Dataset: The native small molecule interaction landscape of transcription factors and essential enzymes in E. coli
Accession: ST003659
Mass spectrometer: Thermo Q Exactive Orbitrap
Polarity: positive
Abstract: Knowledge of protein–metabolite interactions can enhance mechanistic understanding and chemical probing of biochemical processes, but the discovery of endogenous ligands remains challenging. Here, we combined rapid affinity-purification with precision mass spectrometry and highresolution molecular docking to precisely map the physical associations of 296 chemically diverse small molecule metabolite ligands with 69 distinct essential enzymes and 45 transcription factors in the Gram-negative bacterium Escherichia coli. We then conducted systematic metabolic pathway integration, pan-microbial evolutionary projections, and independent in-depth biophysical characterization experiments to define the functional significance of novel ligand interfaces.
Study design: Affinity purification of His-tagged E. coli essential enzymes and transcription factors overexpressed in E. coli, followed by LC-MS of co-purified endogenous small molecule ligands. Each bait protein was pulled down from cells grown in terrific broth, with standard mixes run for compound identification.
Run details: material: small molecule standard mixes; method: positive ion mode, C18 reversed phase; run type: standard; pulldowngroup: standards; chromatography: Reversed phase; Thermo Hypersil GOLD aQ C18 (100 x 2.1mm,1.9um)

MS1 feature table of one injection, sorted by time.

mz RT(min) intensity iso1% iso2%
419.301 9.35 4.9e4 - -
729.673 9.37 1.7e5 - -
430.914 9.37 1.5e5 - -
362.926 9.37 1.0e5 - -
735.721 9.37 8.9e4 - -
643.606 9.38 1.1e5 - -
724.717 9.38 8.3e4 - -
752.566 9.38 6.6e4 - -
367.173 9.38 5.3e4 - -
293.136 9.38 5.0e4 - -
590.195 9.38 4.6e4 - -
660.489 9.40 9.8e4 - -
394.353 9.40 5.8e4 - -
664.670 9.40 5.7e4 - -
291.194 9.40 5.3e4 - -
427.117 9.40 5.3e4 - -
279.194 9.40 5.1e4 - -
309.326 9.42 3.0e5 27 -
633.603 9.42 8.1e4 - -
309.168 9.42 7.1e4 - -
299.305 9.42 7.1e4 - -
898.698 9.42 6.3e4 - -
271.115 9.42 5.8e4 - -
322.264 9.42 5.4e4 - -
174.032 9.42 5.3e4 - -
714.586 9.42 5.2e4 - -
881.833 9.42 5.1e4 - -
973.079 9.42 4.9e4 - -
431.337 9.42 4.5e4 - -
666.687 9.43 3.0e5 53 -
706.494 9.43 2.3e5 51 -
603.521 9.43 1.5e5 38 -
650.656 9.43 1.4e5 - -
693.520 9.43 1.3e5 - -
730.677 9.43 1.0e5 - -
565.926 9.43 9.2e4 - -
665.490 9.43 9.1e4 - -
895.774 9.43 8.3e4 - -
209.078 9.43 6.7e4 - -
281.294 9.45 3.3e5 - -
355.272 9.45 6.1e4 - -
287.222 9.45 4.8e4 - -
309.241 9.45 4.5e4 - -
739.589 9.45 4.5e4 - -
310.300 9.47 7.7e4 - -
193.083 9.47 5.1e4 - -
282.221 9.47 4.9e4 - -
207.174 9.47 4.9e4 - -
642.603 9.49 2.1e5 - -
730.351 9.49 1.7e5 44 -
649.564 9.49 8.6e4 - -
813.767 9.49 6.6e4 - -
223.133 9.49 5.3e4 - -
487.360 9.49 4.9e4 - -
369.299 9.49 4.6e4 - -
892.739 9.50 1.4e5 68 -
906.259 9.50 1.3e5 71 86
682.290 9.50 5.7e4 - -
367.209 9.50 5.2e4 - -
310.208 9.50 5.0e4 - -
339.141 9.50 4.8e4 - -
253.252 9.50 4.7e4 - -
365.321 9.52 1.9e5 - -
393.279 9.52 5.1e4 - -
897.694 9.54 8.6e4 - -
193.131 9.54 4.9e4 - -
285.279 9.55 5.3e4 - -
640.631 9.57 5.9e4 - -
427.117 9.57 4.8e4 - -
191.179 9.57 4.6e4 - -
307.225 9.57 4.3e4 - -
299.258 9.59 4.3e4 - -
385.184 9.59 4.3e4 - -
591.496 9.60 2.7e5 43 -
551.503 9.60 2.4e5 45 -
194.118 9.60 5.3e4 - -
251.164 9.60 5.0e4 - -
267.232 9.60 4.8e4 - -
221.190 9.60 4.4e4 - -
591.583 9.64 3.0e5 39 -
586.541 9.64 6.1e4 - -
397.184 9.64 5.1e4 - -
160.990 9.64 4.7e4 - -
223.206 9.64 4.6e4 - -
413.324 9.66 4.4e4 - -
881.833 9.66 4.1e4 - -
577.519 9.69 7.8e4 - -
602.569 9.69 4.2e4 - -
410.314 9.69 3.8e4 - -
617.512 9.73 8.1e4 - -
613.565 9.73 6.0e4 - -
571.461 9.73 3.9e4 - -
219.138 9.73 3.7e4 - -
193.159 9.76 4.1e4 - -
577.568 9.78 7.7e4 - -
552.555 9.78 3.7e4 - -
427.360 9.78 3.5e4 - -
469.392 9.80 3.9e4 - -
268.272 9.85 4.5e4 - -
603.535 9.85 4.1e4 - -
223.206 9.90 3.9e4 - -
960.068 9.92 4.8e4 - -
